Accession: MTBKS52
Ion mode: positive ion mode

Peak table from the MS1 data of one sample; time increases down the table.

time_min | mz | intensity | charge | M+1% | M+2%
5.70 | 739.128 | 2.9e1 | - | - | -
5.71 | 741.146 | 5.2e1 | - | - | -
5.72 | 110.020 | 1.8e1 | - | - | -
5.72 | 565.117 | 1.7e1 | - | - | -
5.72 | 579.084 | 7.6e1 | - | - | -
5.72 | 711.133 | 4.3e1 | - | - | -
5.72 | 788.061 | 1.4e1 | - | - | -
5.75 | 285.158 | 6.8e1 | - | - | -
5.75 | 128.954 | 5.1e1 | - | - | -
5.76 | 112.018 | 2.3e1 | - | - | -
5.77 | 213.143 | 2.7e1 | - | - | -
5.78 | 493.105 | 2.1e1 | - | - | -
5.78 | 102.022 | 2.0e1 | - | - | -
5.80 | 666.178 | 3.9e1 | - | - | -
5.81 | 271.181 | 4.1e1 | - | - | -
5.81 | 659.115 | 2.5e1 | - | - | -
5.84 | 1429.488 | 1.6e1 | - | - | -
5.84 | 169.975 | 1.5e1 | - | - | -
5.85 | 227.014 | 3.4e1 | - | - | -
5.87 | 113.968 | 6.3e1 | - | - | -
5.89 | 139.040 | 7.0e1 | - | - | -
5.89 | 472.247 | 6.6e1 | - | - | -
5.90 | 237.954 | 5.9e1 | - | - | -
5.91 | 515.219 | 4.8e1 | - | - | -
5.92 | 527.118 | 3.5e1 | - | - | -
5.92 | 1476.944 | 2.1e1 | - | - | -
5.92 | 169.975 | 1.5e1 | - | - | -
5.93 | 689.161 | 3.3e1 | - | - | -
5.93 | 186.952 | 3.0e1 | - | - | -
5.93 | 1137.040 | 2.4e1 | - | - | -
5.93 | 1469.761 | 2.0e1 | - | - | -
5.96 | 115.971 | 1.5e1 | - | - | -
5.98 | 743.119 | 3.1e1 | - | - | -
5.99 | 285.153 | 2.3e1 | - | - | -
6.00 | 158.003 | 3.8e1 | - | - | -
6.00 | 112.021 | 2.5e1 | - | - | -
6.00 | 565.118 | 1.8e1 | - | - | -
6.01 | 130.969 | 6.1e1 | - | - | -
6.02 | 139.991 | 1.4e1 | - | - | -
6.03 | 141.963 | 3.4e1 | - | - | -
